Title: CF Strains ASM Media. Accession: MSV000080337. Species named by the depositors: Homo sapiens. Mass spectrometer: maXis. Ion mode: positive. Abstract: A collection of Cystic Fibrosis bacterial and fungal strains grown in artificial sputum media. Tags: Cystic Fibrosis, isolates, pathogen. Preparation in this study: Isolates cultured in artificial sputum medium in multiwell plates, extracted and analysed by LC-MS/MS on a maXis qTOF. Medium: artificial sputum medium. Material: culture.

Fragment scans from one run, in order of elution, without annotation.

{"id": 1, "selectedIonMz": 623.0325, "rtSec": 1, "m_z": [623.0295, 540.0046, 558.0144, 477.9856, 413.9752, 475.9904, 351.9600, 393.9721, 478.9883, 541.0076, 415.9758, 289.9428, 455.9850, 333.9456, 352.9424, 311.9426, 291.9342, 331.9571, 373.8437, 292.0061, 148.0216, 302.9792], "h": [999, 578, 291, 263, 237, 228, 191, 182, 148, 123, 114, 113, 103, 98, 90, 89, 88, 84, 83, 78, 76, 76]}

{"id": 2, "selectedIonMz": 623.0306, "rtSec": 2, "m_z": [623.0294, 540.0061, 393.9676, 475.9887, 541.0120, 477.9855, 413.9757, 455.9837, 353.9565, 558.0155, 370.9515, 415.9721, 457.9809, 331.9601, 186.9670, 291.9432, 351.9611, 478.9735, 333.9475, 478.0681, 433.7853, 289.9525], "h": [999, 826, 327, 259, 240, 238, 237, 219, 214, 186, 177, 176, 168, 153, 152, 141, 138, 134, 131, 131, 104, 103]}

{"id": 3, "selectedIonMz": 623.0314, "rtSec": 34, "m_z": [623.0337, 540.0056, 475.9971, 477.9908, 558.0182, 351.9579, 455.9869, 457.9917, 393.9761, 541.0059, 332.9349, 331.9573, 395.9693, 411.9820, 391.9649, 290.9271, 270.0010, 354.0127, 413.9796, 435.9825, 271.0735, 538.0188], "h": [999, 775, 375, 327, 262, 201, 190, 166, 161, 159, 155, 141, 138, 134, 133, 130, 126, 126, 118, 100, 98, 91]}

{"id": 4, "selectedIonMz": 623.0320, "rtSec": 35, "m_z": [623.0299, 540.0051, 477.9890, 558.0172, 415.9686, 393.9775, 541.0196, 475.9948, 290.9274, 336.9488, 395.9669, 331.9511, 333.0039, 472.0545, 337.7290, 352.9389, 353.9865, 333.9597, 413.9780, 478.9907, 540.0819, 495.9947], "h": [999, 761, 361, 325, 245, 196, 196, 188, 161, 157, 138, 132, 118, 113, 105, 101, 101, 100, 100, 98, 97, 96]}

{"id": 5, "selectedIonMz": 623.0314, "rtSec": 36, "m_z": [623.0312, 540.0077, 477.9906, 475.9936, 415.9708, 558.0162, 413.9691, 351.9631, 541.0158, 411.9769, 269.9489, 332.0216, 455.9842, 457.9841, 287.9487, 311.9489, 314.9477, 461.8486, 125.9965, 230.9206, 255.0008, 229.9339], "h": [999, 950, 341, 305, 259, 227, 196, 179, 172, 166, 118, 114, 114, 114, 113, 104, 104, 99, 90, 88, 88, 85]}

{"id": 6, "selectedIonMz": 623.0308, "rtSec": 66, "m_z": [540.0053, 623.0304, 477.9904, 558.0212, 475.9922, 541.0081, 413.9784, 287.9427, 393.9697, 542.0258, 269.9287, 415.9726, 353.9546, 371.9618, 373.9632, 329.9566, 169.9709, 507.5788, 357.3231, 349.9613, 191.9578, 372.9837], "h": [999, 919, 541, 449, 396, 344, 323, 280, 257, 227, 220, 206, 195, 174, 172, 170, 163, 160, 156, 151, 149, 147]}

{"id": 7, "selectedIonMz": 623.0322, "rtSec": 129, "m_z": [623.0338, 540.0071, 477.9903, 558.0132, 331.9583, 393.9641, 415.9713, 541.0110, 413.9764, 475.9985, 273.0536, 352.0216, 455.9901, 396.9433, 349.9641, 125.9948, 206.9786, 352.9509, 601.3434, 435.0030, 288.9295, 437.9059], "h": [999, 724, 431, 426, 373, 325, 261, 247, 245, 218, 209, 209, 195, 190, 176, 174, 174, 174, 174, 172, 163, 156]}

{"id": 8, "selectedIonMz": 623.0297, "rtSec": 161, "m_z": [623.0327, 540.0042, 558.0251, 477.9891, 353.9570, 475.9887, 415.9789, 620.9940, 455.9862, 269.9487, 212.9147, 393.9741, 388.2314, 478.0481, 413.9767, 307.9508, 245.9445, 197.1312, 232.0365, 496.0232, 559.1038, 414.9657], "h": [999, 764, 424, 374, 309, 206, 202, 174, 170, 168, 166, 148, 146, 146, 144, 140, 136, 133, 131, 131, 131, 127]}

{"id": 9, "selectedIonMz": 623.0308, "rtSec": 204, "m_z": [540.0046, 623.0317, 393.9688, 558.0143, 455.9852, 477.9922, 475.9896, 413.9741, 290.9242, 121.0887, 351.9614, 329.9670, 185.0934, 333.9481, 527.2146, 540.0906, 327.0020, 143.1219, 174.1320, 520.6125, 582.8137, 589.2958], "h": [999, 775, 452, 396, 352, 347, 325, 248, 209, 182, 180, 167, 157, 157, 157, 155, 152, 150, 150, 150, 150, 150]}

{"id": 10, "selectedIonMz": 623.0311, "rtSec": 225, "m_z": [623.0283, 477.9914, 540.0070, 455.9820, 558.0133, 329.9629, 415.9734, 269.9355, 291.9406, 416.9603, 541.0032, 309.9465, 185.9490, 426.1718, 169.0958, 280.1283, 200.0528, 335.1436, 143.1161, 358.9591, 292.0060, 330.9246], "h": [999, 551, 413, 312, 284, 277, 275, 181, 169, 166, 158, 154, 142, 140, 136, 134, 132, 132, 127, 127, 125, 125]}

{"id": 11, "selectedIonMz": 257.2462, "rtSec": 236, "m_z": [159.0679, 160.0717, 131.0041, 144.0439, 209.0881, 172.0812, 144.0797, 132.0512, 146.1630, 198.0422, 211.0559, 168.0765, 197.0699, 199.0955, 86.9747, 183.0413, 184.9868, 240.1293, 185.0855, 193.0499, 149.0150, 132.0078], "h": [999, 275, 249, 150, 144, 131, 122, 120, 120, 120, 118, 116, 113, 102, 100, 100, 100, 100, 98, 96, 94, 92]}

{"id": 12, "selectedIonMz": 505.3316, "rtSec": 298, "m_z": [505.3346, 131.0083, 307.1677, 262.9786, 296.1511, 283.0410, 186.9505, 258.8398, 188.1429, 390.8518, 372.8180, 203.1150, 260.9613, 261.1604, 125.0647, 325.0887, 109.0992, 353.7430, 334.1725, 350.1927, 202.1048, 256.9404], "h": [999, 127, 126, 109, 100, 97, 94, 94, 92, 92, 91, 89, 89, 87, 86, 86, 81, 81, 80, 78, 77, 77]}

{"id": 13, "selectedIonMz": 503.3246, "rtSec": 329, "m_z": [244.1690, 260.1634, 245.1752, 261.1684, 198.8961, 193.1187, 280.0384, 315.1090, 306.7534, 188.9673, 244.2132, 260.1977, 156.9532, 166.9109, 380.0533, 467.1519, 341.0795, 292.1317, 215.0247, 361.1770, 260.9967, 212.2355], "h": [999, 788, 372, 226, 132, 114, 114, 110, 108, 107, 105, 101, 99, 99, 98, 96, 94, 92, 89, 89, 87, 85]}

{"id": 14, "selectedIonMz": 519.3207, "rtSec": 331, "m_z": [260.1649, 261.1686, 262.1766, 340.0526, 210.0605, 388.9129, 334.1472, 350.8553, 102.0918, 395.0241, 279.1576, 163.0581, 186.0927, 282.1414, 151.1212, 164.9291, 216.1221, 235.0285, 339.1109, 131.0001, 193.1132, 316.8658], "h": [999, 363, 128, 103, 99, 88, 82, 80, 76, 75, 74, 72, 72, 72, 71, 70, 68, 67, 67, 65, 65, 65]}

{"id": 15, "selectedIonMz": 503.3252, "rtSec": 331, "m_z": [244.1685, 260.1647, 261.1685, 245.1738, 231.9031, 215.0393, 176.0099, 337.2101, 243.0528, 330.0862, 198.0812, 246.9452, 366.1885, 201.0550, 166.9777, 315.1060, 373.7783, 430.1740, 164.9291, 219.0926, 246.1805, 290.1509], "h": [999, 645, 507, 320, 166, 140, 122, 112, 109, 105, 103, 97, 97, 95, 94, 94, 94, 94, 90, 86, 86, 84]}

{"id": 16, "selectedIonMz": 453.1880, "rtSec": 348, "m_z": [453.1874, 135.0846, 393.2455, 357.0263, 184.0755, 239.2470, 262.0321, 133.0651, 232.0972, 270.1285, 304.2764, 319.1136, 107.0885, 306.7607, 211.0155, 174.0325, 202.0995, 202.1391, 205.1460, 411.1784, 303.1194, 361.0113], "h": [999, 173, 156, 146, 137, 135, 135, 131, 129, 129, 125, 125, 123, 123, 121, 119, 117, 117, 114, 114, 112, 112]}

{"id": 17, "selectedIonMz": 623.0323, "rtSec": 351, "m_z": [623.0285, 540.0046, 558.0157, 477.9873, 559.0325, 541.0032, 351.9528, 457.9843, 455.9859, 619.4116, 263.2885, 490.9539, 614.9571, 403.9127, 214.0234, 248.9738, 416.9863, 415.9727, 621.4020, 621.4763, 306.9521, 301.1394], "h": [999, 973, 567, 525, 260, 247, 239, 239, 226, 208, 193, 193, 185, 177, 169, 169, 166, 164, 164, 161, 156, 153]}

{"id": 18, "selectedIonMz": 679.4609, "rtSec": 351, "m_z": [679.4622, 361.1245, 622.0513, 432.2094, 219.1517, 505.1318, 538.9829, 391.2768, 453.2010, 372.7379, 454.1866, 421.2946, 621.2534, 373.0718, 478.8987, 149.0247, 416.0882, 238.1658, 553.5760, 399.0376, 509.0979, 551.1140], "h": [999, 150, 145, 142, 133, 133, 133, 130, 130, 123, 123, 120, 120, 118, 118, 115, 115, 113, 108, 101, 98, 96]}

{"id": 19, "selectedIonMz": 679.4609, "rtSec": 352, "m_z": [679.4554, 622.0267, 173.1211, 185.0016, 374.7093, 617.0292, 486.0288, 427.1823, 486.2611, 507.0234, 454.1781, 472.8841, 357.1802, 167.0421, 498.7765, 511.0284, 399.0376, 363.2998, 677.4055, 385.0147, 270.9590, 529.7696], "h": [999, 158, 123, 114, 107, 95, 93, 92, 90, 85, 84, 84, 77, 74, 70, 68, 66, 65, 65, 62, 60, 58]}

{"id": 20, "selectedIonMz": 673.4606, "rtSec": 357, "m_z": [359.2159, 341.2075, 360.2195, 337.2307, 290.1713, 357.1980, 209.0764, 670.3509, 339.1842, 317.2268, 354.1583, 342.2058, 294.0818, 302.2167, 292.1827, 299.1039, 502.9000, 268.7089, 333.3556, 356.1025, 362.2281, 363.1290], "h": [999, 826, 315, 203, 162, 162, 151, 149, 144, 142, 142, 138, 133, 129, 125, 116, 116, 114, 114, 114, 114, 114]}

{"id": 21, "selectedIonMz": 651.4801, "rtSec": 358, "m_z": [337.2351, 338.2384, 319.2250, 335.2142, 336.2254, 179.0770, 333.2139, 151.1089, 324.7376, 339.2350, 334.9761, 336.2798, 483.2188, 339.2756, 353.2143, 326.1792, 338.2767, 437.2155, 358.8648, 449.1292, 270.9357, 301.2149], "h": [999, 262, 128, 104, 87, 73, 70, 65, 59, 59, 58, 58, 58, 57, 57, 56, 55, 54, 53, 53, 51, 50]}

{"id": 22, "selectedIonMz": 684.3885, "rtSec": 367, "m_z": [270.1855, 271.1885, 268.1699, 437.1960, 272.1922, 269.1714, 270.2320, 286.1766, 268.2061, 225.2585, 304.8590, 225.0199, 476.9908, 131.0070, 413.2546, 547.1776, 302.1958, 611.0393, 270.9981, 530.3919, 176.9687, 225.0557], "h": [999, 233, 184, 171, 88, 85, 53, 40, 36, 30, 28, 27, 27, 26, 26, 26, 25, 25, 25, 24, 24, 24]}

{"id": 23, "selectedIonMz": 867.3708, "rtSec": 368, "m_z": [453.1688, 454.1686, 455.1738, 437.1881, 438.1913, 242.7369, 261.0995, 270.9163, 611.0490, 569.0891, 453.8475, 710.3177, 382.8305, 451.0441, 333.2359, 341.2963, 681.0056, 455.2291, 199.1374, 364.9572, 398.2198, 829.2367], "h": [999, 329, 215, 119, 113, 85, 84, 82, 79, 74, 69, 69, 64, 64, 63, 63, 63, 61, 60, 57, 57, 55]}

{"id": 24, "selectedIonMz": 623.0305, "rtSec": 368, "m_z": [623.0276, 540.0086, 477.9891, 437.1979, 289.9424, 558.0339, 393.9678, 475.9953, 541.0122, 559.0331, 415.9712, 458.9877, 351.9638, 413.9796, 168.0145, 329.9555, 411.0833, 226.9892, 347.2159, 428.3579, 455.9861, 224.1054], "h": [999, 692, 498, 293, 263, 251, 228, 203, 187, 185, 173, 173, 166, 166, 161, 150, 150, 129, 125, 125, 125, 122]}

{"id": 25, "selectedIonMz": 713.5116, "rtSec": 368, "m_z": [299.3052, 300.3069, 283.2807, 296.1924, 437.1923, 438.1910, 407.3074, 99.0835, 282.2794, 119.0880, 442.1552, 273.1588, 251.2529, 117.0909, 283.8938, 281.2574, 298.2794, 333.1996, 250.2550, 418.1057, 297.1956, 670.9894], "h": [999, 392, 122, 121, 112, 108, 94, 93, 92, 89, 89, 84, 78, 72, 72, 69, 69, 69, 68, 68, 66, 62]}

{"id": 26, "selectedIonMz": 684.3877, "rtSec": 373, "m_z": [270.1867, 272.2008, 273.2032, 271.1937, 357.1457, 113.0314, 175.0331, 622.0142, 209.0853, 414.2617, 415.2981, 532.1563, 437.1974, 414.9538, 300.0677, 434.1790, 344.1376, 360.8980, 536.1257, 269.8901, 305.2065, 352.8842], "h": [999, 818, 209, 186, 94, 81, 80, 76, 75, 75, 74, 71, 66, 65, 64, 64, 61, 61, 60, 59, 59, 59]}

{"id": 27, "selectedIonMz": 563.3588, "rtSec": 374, "m_z": [294.1838, 292.1641, 295.1854, 312.1833, 272.2006, 293.1699, 340.2838, 253.2706, 407.1233, 156.9485, 294.2241, 297.2096, 273.2084, 289.2040, 365.1133, 402.1689, 296.8088, 311.1808, 359.2496, 284.1996, 563.3567, 505.1722], "h": [999, 532, 331, 239, 218, 192, 132, 126, 126, 122, 117, 109, 107, 107, 107, 107, 105, 105, 98, 96, 96, 94]}

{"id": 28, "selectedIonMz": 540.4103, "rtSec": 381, "m_z": [272.2010, 270.1853, 273.2059, 243.0562, 271.7350, 129.1029, 157.1228, 215.1678, 223.0593, 268.8689, 505.3687, 351.1350, 484.3038, 321.9821, 363.9860, 467.1395, 357.1389, 401.0455, 185.0855, 365.1246, 159.0673, 249.9157], "h": [999, 294, 210, 158, 154, 145, 132, 132, 129, 127, 123, 112, 112, 109, 103, 103, 100, 100, 98, 98, 94, 94]}

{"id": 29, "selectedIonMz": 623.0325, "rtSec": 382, "m_z": [623.0275, 540.0076, 477.9906, 558.0234, 393.9713, 415.9826, 105.9887, 455.9833, 250.9317, 349.9923, 475.9899, 559.0221, 331.9602, 290.9261, 453.0054, 351.9574, 413.9833, 432.7468, 533.0828, 246.9829, 147.0776, 576.0673], "h": [999, 830, 409, 280, 258, 258, 220, 185, 180, 178, 174, 162, 156, 151, 151, 149, 147, 147, 142, 140, 131, 131]}

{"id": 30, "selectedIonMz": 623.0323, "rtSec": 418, "m_z": [540.0064, 623.0272, 558.0123, 541.0057, 477.9878, 475.9945, 455.9943, 319.2329, 206.9673, 212.1632, 282.2851, 457.9858, 413.2464, 532.7383, 289.9527, 327.3365, 331.9515, 346.1537, 270.9261, 349.9623, 249.9815, 264.2680], "h": [999, 999, 470, 419, 306, 271, 254, 248, 222, 222, 222, 216, 205, 196, 191, 182, 182, 182, 179, 173, 170, 170]}

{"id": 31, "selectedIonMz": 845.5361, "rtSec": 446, "m_z": [549.3027, 379.1696, 550.3003, 381.1824, 715.3710, 781.2003, 373.1526, 601.2370, 395.1439, 413.1417, 603.5301, 254.0589, 335.0276, 553.5295, 341.2071, 528.9649, 661.6666, 462.4811, 517.1131, 451.1881, 717.4141, 544.2716], "h": [999, 345, 299, 155, 123, 118, 108, 106, 103, 99, 95, 93, 93, 92, 90, 88, 88, 86, 86, 84, 84, 82]}

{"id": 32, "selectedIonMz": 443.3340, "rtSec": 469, "m_z": [443.3355, 284.2613, 283.2635, 293.1897, 261.1705, 147.1066, 111.0798, 102.0959, 218.0672, 441.3827, 109.1035, 142.9438, 324.3299, 322.2390, 123.1163, 245.2554, 180.7999, 364.2806, 344.2188, 341.3182, 399.2284, 178.1236], "h": [999, 270, 244, 150, 129, 115, 113, 108, 106, 103, 92, 91, 91, 89, 87, 85, 84, 82, 80, 75, 75, 73]}

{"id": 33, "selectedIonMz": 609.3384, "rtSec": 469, "m_z": [609.3410, 203.0162, 606.5715, 233.1766, 138.1389, 233.1159, 340.8634, 193.0196, 229.1419, 375.1944, 164.9293, 417.1393, 175.9653, 380.1948, 493.8257, 191.1434, 321.8430, 379.1707, 345.2411, 594.4228, 599.4836, 155.1061], "h": [999, 73, 71, 69, 68, 68, 68, 66, 66, 63, 62, 62, 61, 61, 61, 60, 60, 60, 59, 58, 58, 56]}

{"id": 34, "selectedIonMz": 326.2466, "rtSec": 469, "m_z": [159.0694, 326.2475, 172.0772, 184.0765, 186.0892, 185.0820, 198.0898, 160.0709, 146.0621, 130.0669, 173.0771, 199.0955, 147.0560, 148.1040, 270.1798, 188.0723, 170.0616, 254.2681, 324.2440, 168.0805, 196.1279, 214.1222], "h": [999, 718, 584, 333, 308, 302, 119, 117, 116, 110, 97, 89, 86, 86, 77, 74, 72, 72, 72, 71, 71, 71]}

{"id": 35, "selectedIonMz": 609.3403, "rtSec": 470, "m_z": [609.3424, 177.1249, 221.1190, 178.1264, 334.3077, 280.1654, 309.0281, 386.2681, 200.9145, 319.0533, 322.2677, 523.0338, 357.1580, 311.2576, 492.4001, 547.3503, 313.1512, 479.1558, 467.9479, 382.4411, 300.8948, 321.2443], "h": [999, 157, 157, 153, 142, 136, 134, 131, 129, 129, 129, 125, 121, 114, 110, 110, 101, 101, 99, 97, 95, 95]}

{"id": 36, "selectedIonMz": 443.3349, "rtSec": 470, "m_z": [443.3335, 258.1468, 340.3206, 81.0684, 131.0049, 157.1154, 321.2835, 308.9442, 103.0955, 321.2443, 298.2524, 124.0422, 129.9785, 441.4204, 118.0827, 84.0886, 364.2935, 151.0750, 367.3503, 377.1454, 209.1543, 341.3262], "h": [999, 102, 95, 93, 91, 89, 85, 83, 81, 79, 76, 73, 73, 70, 69, 68, 62, 61, 61, 60, 57, 57]}

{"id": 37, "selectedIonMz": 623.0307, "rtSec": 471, "m_z": [623.0349, 321.2411, 322.2680, 540.0076, 558.0076, 477.9872, 264.2625, 621.4422, 343.2229, 323.2780, 415.9751, 331.9609, 479.4735, 620.4481, 283.2884, 323.1533, 120.9512, 248.9082, 311.2546, 393.9719, 358.2332, 144.9185], "h": [999, 974, 800, 782, 405, 366, 355, 320, 309, 274, 263, 256, 238, 238, 228, 228, 220, 217, 217, 213, 210, 206]}

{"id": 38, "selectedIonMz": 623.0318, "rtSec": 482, "m_z": [540.0059, 623.0256, 477.9828, 393.9737, 331.9577, 558.0173, 127.9895, 185.8705, 413.9684, 541.0085, 232.1274, 125.9958, 321.2400, 345.2261, 620.4806, 288.9605, 329.9586, 353.2314, 531.6563, 308.9420, 451.5215, 251.0327], "h": [999, 492, 359, 340, 300, 250, 177, 168, 163, 161, 154, 145, 145, 145, 138, 136, 136, 136, 136, 134, 134, 129]}

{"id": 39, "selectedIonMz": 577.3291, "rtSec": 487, "m_z": [379.1707, 407.2004, 233.1104, 380.1730, 408.2012, 149.0232, 519.2646, 341.3950, 378.4272, 450.2291, 104.9933, 135.0072, 410.2891, 111.1203, 228.9759, 290.2048, 381.1816, 299.0727, 105.9987, 230.1384, 273.2406, 243.7783], "h": [999, 316, 156, 150, 150, 125, 84, 80, 73, 72, 70, 66, 64, 63, 61, 60, 59, 56, 54, 54, 54, 53]}

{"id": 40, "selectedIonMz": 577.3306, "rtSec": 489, "m_z": [379.1706, 407.2072, 380.1740, 575.4046, 520.2628, 519.2587, 283.9973, 104.9983, 361.1615, 401.1481, 149.0182, 381.1711, 261.1570, 199.0501, 413.2628, 551.2435, 282.1378, 427.3170, 323.1917, 575.4461, 245.8497, 261.1313], "h": [999, 368, 331, 278, 207, 203, 134, 126, 126, 124, 115, 115, 107, 105, 103, 101, 100, 100, 98, 98, 94, 94]}

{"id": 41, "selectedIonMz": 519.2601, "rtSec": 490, "m_z": [519.2581, 101.0580, 197.1869, 473.2728, 286.1759, 460.0726, 165.0976, 307.1121, 132.1013, 204.8241, 252.0506, 264.0468, 389.2227, 365.1736, 473.0090, 134.0965, 281.1806, 337.2065, 461.2808, 218.1286, 251.0449, 401.2600], "h": [999, 128, 125, 107, 103, 94, 93, 91, 85, 85, 85, 85, 84, 82, 82, 80, 80, 80, 78, 77, 77, 77]}

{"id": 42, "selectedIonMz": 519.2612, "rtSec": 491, "m_z": [519.2602, 363.1725, 307.1073, 517.3885, 308.1234, 517.2258, 461.2718, 133.0994, 161.0338, 136.0580, 97.0990, 125.0782, 115.9666, 189.0029, 164.9241, 306.1376, 419.2203, 443.3014, 138.1341, 239.1915, 283.2646, 331.2287], "h": [999, 124, 98, 89, 80, 80, 79, 71, 67, 66, 65, 64, 61, 61, 60, 60, 60, 60, 58, 58, 56, 56]}

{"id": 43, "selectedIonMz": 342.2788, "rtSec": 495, "m_z": [342.2791, 159.0678, 172.0752, 160.0695, 173.0853, 270.1888, 140.1060, 250.1515, 186.0848, 120.0608, 184.0755, 228.1379, 91.0535, 340.2639, 313.8268, 146.0597, 161.0894, 214.1282, 93.0695, 176.0312, 296.2987, 229.1298], "h": [999, 278, 196, 93, 87, 54, 50, 50, 48, 46, 45, 43, 43, 41, 38, 37, 36, 35, 33, 33, 33, 31]}

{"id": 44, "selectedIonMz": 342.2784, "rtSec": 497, "m_z": [342.2773, 159.0701, 172.0755, 228.1316, 314.1751, 283.2844, 160.0690, 173.0838, 206.0378, 209.0878, 70.9713, 186.0493, 179.0717, 183.1836, 158.9844, 286.2969, 184.0806, 293.0633, 315.2154, 171.0686, 242.1549, 340.2650], "h": [999, 239, 174, 82, 50, 49, 48, 48, 47, 47, 47, 46, 42, 39, 37, 37, 35, 33, 31, 30, 29, 29]}

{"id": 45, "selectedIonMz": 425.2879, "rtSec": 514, "m_z": [425.2870, 159.0245, 223.1154, 171.1337, 151.0406, 324.2757, 147.0630, 247.0983, 402.2840, 58.9704, 135.1251, 317.8219, 380.3480, 107.0698, 192.1035, 93.1039, 368.3485, 118.0824, 226.1214, 423.3286, 120.0824, 365.1964], "h": [999, 207, 140, 138, 132, 130, 128, 120, 111, 103, 95, 95, 87, 83, 81, 71, 65, 61, 61, 49, 47, 47]}

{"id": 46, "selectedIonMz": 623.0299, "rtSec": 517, "m_z": [540.0085, 623.0338, 282.2820, 264.2650, 393.9733, 477.9893, 558.0209, 265.2617, 413.9815, 331.9471, 433.9777, 239.0134, 620.5800, 274.9328, 99.0824, 342.1933, 392.7963, 283.1611, 506.3658, 289.0046, 445.5143, 496.9936], "h": [999, 849, 429, 418, 328, 328, 299, 250, 245, 230, 210, 196, 190, 187, 181, 181, 181, 173, 173, 170, 167, 167]}

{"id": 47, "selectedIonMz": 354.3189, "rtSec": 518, "m_z": [139.1149, 159.0734, 85.0556, 173.0844, 115.0757, 351.0419, 175.1525, 267.2871, 186.1075, 325.3330, 99.0598, 134.1082, 124.9992, 172.0744, 339.3457, 116.8653, 229.0697, 262.9726, 275.2427, 101.0582, 242.1491, 246.8643], "h": [999, 962, 926, 902, 890, 831, 782, 746, 722, 698, 686, 686, 674, 674, 674, 638, 638, 638, 638, 626, 590, 577]}

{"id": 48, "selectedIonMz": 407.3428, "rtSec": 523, "m_z": [407.3451, 184.0761, 182.0880, 259.0516, 264.2665, 113.0991, 209.1142, 405.2887, 363.3495, 195.0962, 221.1812, 185.0752, 360.0981, 124.9983, 81.0720, 213.1144, 125.0717, 156.0856, 165.1337, 238.0987, 335.1261, 171.0378], "h": [999, 274, 198, 114, 102, 101, 99, 95, 94, 92, 89, 85, 85, 75, 73, 73, 72, 72, 70, 70, 68, 65]}

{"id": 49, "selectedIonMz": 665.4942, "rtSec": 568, "m_z": [665.4944, 264.2691, 495.2623, 353.2301, 382.3708, 265.2737, 241.2003, 158.1310, 332.3585, 662.5973, 252.2664, 311.3000, 383.3977, 282.2810, 607.3892, 477.4383, 180.9175, 384.3853, 327.2540, 608.3988, 283.2625, 409.2574], "h": [999, 693, 184, 152, 152, 146, 144, 139, 137, 137, 135, 133, 133, 131, 129, 127, 122, 122, 120, 118, 116, 116]}

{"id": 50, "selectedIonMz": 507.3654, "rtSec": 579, "m_z": [507.3650, 254.2457, 177.1194, 313.2702, 505.3295, 470.3584, 504.3142, 89.0622, 161.1347, 211.0817, 228.2338, 133.0943, 132.1105, 195.1044, 308.2524, 174.1294, 311.3874, 293.1554, 184.8961, 311.2962, 240.1855, 268.3051], "h": [999, 154, 152, 150, 144, 138, 134, 132, 126, 126, 122, 120, 118, 118, 115, 113, 113, 109, 107, 107, 103, 99]}

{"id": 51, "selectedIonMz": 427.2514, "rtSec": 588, "m_z": [179.0012, 229.0025, 214.9856, 194.9965, 265.0709, 197.0117, 180.9804, 198.9893, 213.0068, 214.0069, 295.0920, 195.9946, 164.9845, 247.0154, 281.0704, 427.2502, 231.0025, 210.9920, 230.9840, 180.0126, 232.9960, 279.0917], "h": [999, 699, 679, 624, 505, 503, 489, 459, 433, 428, 291, 289, 282, 246, 241, 219, 214, 197, 186, 185, 176, 173]}

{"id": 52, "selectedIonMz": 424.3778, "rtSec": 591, "m_z": [229.0011, 179.0021, 180.9798, 198.9915, 213.0058, 214.9859, 197.0127, 194.9943, 196.9738, 164.9866, 210.9927, 232.9972, 198.0141, 217.0011, 247.0084, 118.0881, 265.0685, 50.9787, 187.0621, 178.9655, 247.0565, 248.0117], "h": [999, 539, 525, 465, 449, 333, 289, 265, 237, 231, 212, 156, 154, 147, 145, 132, 126, 121, 121, 119, 115, 115]}

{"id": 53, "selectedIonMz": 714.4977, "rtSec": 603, "m_z": [577.5161, 233.1708, 87.0474, 200.1266, 203.1280, 117.0925, 175.1318, 145.0895, 261.1682, 379.2789, 576.4986, 670.4901, 88.0606, 273.1852, 258.2615, 157.1230, 291.2186, 552.5053, 64.8897, 221.1454, 283.2713, 371.1046], "h": [999, 348, 345, 242, 222, 220, 189, 184, 170, 121, 114, 114, 113, 113, 109, 107, 107, 107, 106, 106, 106, 104]}

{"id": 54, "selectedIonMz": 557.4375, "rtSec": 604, "m_z": [557.4333, 280.2616, 265.2791, 368.1314, 202.1192, 527.3337, 193.1272, 363.1671, 469.3158, 277.2315, 303.1192, 533.3076, 151.1115, 555.3762, 130.0532, 437.2617, 277.2017, 487.3180, 175.0409, 341.1679, 398.3826, 555.5608], "h": [999, 301, 255, 185, 154, 151, 131, 127, 127, 122, 118, 115, 111, 111, 108, 108, 104, 104, 102, 102, 102, 99]}

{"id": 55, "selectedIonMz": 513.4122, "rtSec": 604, "m_z": [513.4108, 283.2649, 457.2885, 256.2656, 265.0946, 96.0871, 124.0886, 206.1122, 318.7953, 153.0900, 258.1849, 77.0407, 180.8933, 86.1000, 147.0800, 181.1367, 308.8023, 402.2285, 391.2060, 511.3879, 136.0673, 334.2601], "h": [999, 136, 132, 131, 106, 102, 97, 97, 97, 94, 94, 91, 91, 90, 89, 89, 87, 87, 86, 81, 78, 78]}

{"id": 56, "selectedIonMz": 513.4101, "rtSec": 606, "m_z": [513.4092, 256.2629, 133.0879, 367.3307, 123.0478, 227.1929, 205.1116, 280.8741, 109.1031, 140.1082, 313.1895, 185.9599, 313.1121, 284.2672, 282.8632, 348.2723, 415.8082, 149.1338, 257.2593, 247.1296, 281.8777, 369.3336], "h": [999, 145, 86, 86, 77, 77, 74, 71, 70, 70, 69, 66, 65, 62, 61, 61, 61, 60, 59, 58, 57, 57]}

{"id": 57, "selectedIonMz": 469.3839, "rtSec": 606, "m_z": [469.3839, 429.0699, 171.1259, 95.0881, 451.4621, 337.1810, 466.5721, 467.5302, 382.3161, 156.0257, 185.1692, 424.8556, 121.1019, 177.1141, 86.0944, 447.3450, 401.2681, 349.2561, 288.1971, 111.0408, 323.3422, 467.3104], "h": [999, 104, 103, 99, 88, 87, 86, 84, 81, 75, 75, 74, 71, 71, 69, 69, 68, 65, 62, 60, 60, 60]}

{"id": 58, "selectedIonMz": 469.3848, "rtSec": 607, "m_z": [469.3841, 270.2560, 91.0543, 268.2984, 282.2181, 366.0401, 107.0863, 431.3911, 190.1196, 202.0964, 210.0741, 114.0882, 368.3599, 453.3604, 320.1153, 345.8207, 422.3352, 407.4837, 212.2413, 424.7981, 159.0771, 231.1378], "h": [999, 64, 63, 63, 62, 59, 58, 58, 58, 57, 56, 55, 54, 52, 50, 49, 47, 46, 45, 44, 43, 41]}

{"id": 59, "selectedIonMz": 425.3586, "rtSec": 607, "m_z": [425.3602, 81.0754, 423.3407, 365.2001, 149.1337, 336.1450, 407.2350, 179.0983, 146.0979, 189.1593, 147.0292, 147.1208, 109.1034, 423.3026, 422.3720, 391.3590, 306.3148, 234.1030, 381.2983, 372.3768, 369.2036, 337.1334], "h": [999, 126, 123, 121, 106, 105, 105, 97, 96, 94, 90, 90, 88, 88, 87, 83, 79, 78, 76, 72, 69, 60]}

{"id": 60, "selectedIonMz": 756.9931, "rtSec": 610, "m_z": [184.0737, 756.9901, 203.1275, 87.0458, 200.1236, 258.1631, 229.1413, 176.1339, 417.2498, 319.2107, 374.7396, 260.1623, 175.1384, 184.1128, 120.0454, 200.1499, 287.1888, 320.2468, 528.4795, 201.1254, 85.1031, 215.1471], "h": [999, 265, 223, 192, 161, 155, 124, 113, 108, 101, 78, 74, 68, 67, 65, 65, 65, 65, 65, 64, 62, 62]}

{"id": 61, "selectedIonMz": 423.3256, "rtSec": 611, "m_z": [423.3259, 407.2939, 156.1055, 83.8937, 302.7459, 409.3133, 275.0846, 394.2756, 169.0522, 224.0313, 373.3564, 146.9789, 393.2754, 250.0951, 130.1304, 173.1370, 197.0896, 408.2906, 365.2465, 411.1323, 312.0898, 375.2254], "h": [999, 143, 68, 41, 40, 39, 37, 35, 34, 34, 32, 30, 30, 29, 28, 28, 28, 28, 27, 27, 26, 25]}

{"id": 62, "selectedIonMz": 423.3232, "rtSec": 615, "m_z": [423.3249, 362.0464, 105.1206, 187.0022, 156.1151, 202.9026, 206.1091, 139.0772, 421.3187, 95.0880, 247.0983, 407.3554, 309.2023, 268.1682, 301.1736, 333.3192, 377.3532, 408.2737, 365.1622, 125.0581, 111.1183, 308.2278], "h": [999, 181, 171, 162, 159, 154, 147, 145, 142, 140, 133, 118, 111, 106, 99, 99, 99, 97, 92, 89, 84, 80]}

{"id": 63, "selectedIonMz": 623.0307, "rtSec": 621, "m_z": [264.2702, 623.0327, 540.0052, 265.2706, 284.2870, 581.3660, 351.9622, 477.9865, 415.9711, 558.0222, 620.3726, 621.3864, 282.2767, 475.9902, 289.9532, 540.1017, 501.9245, 51.0241, 559.0245, 124.0731, 302.3064, 514.1246], "h": [999, 424, 376, 305, 252, 240, 210, 193, 165, 161, 161, 158, 155, 138, 125, 125, 119, 111, 104, 102, 101, 101]}
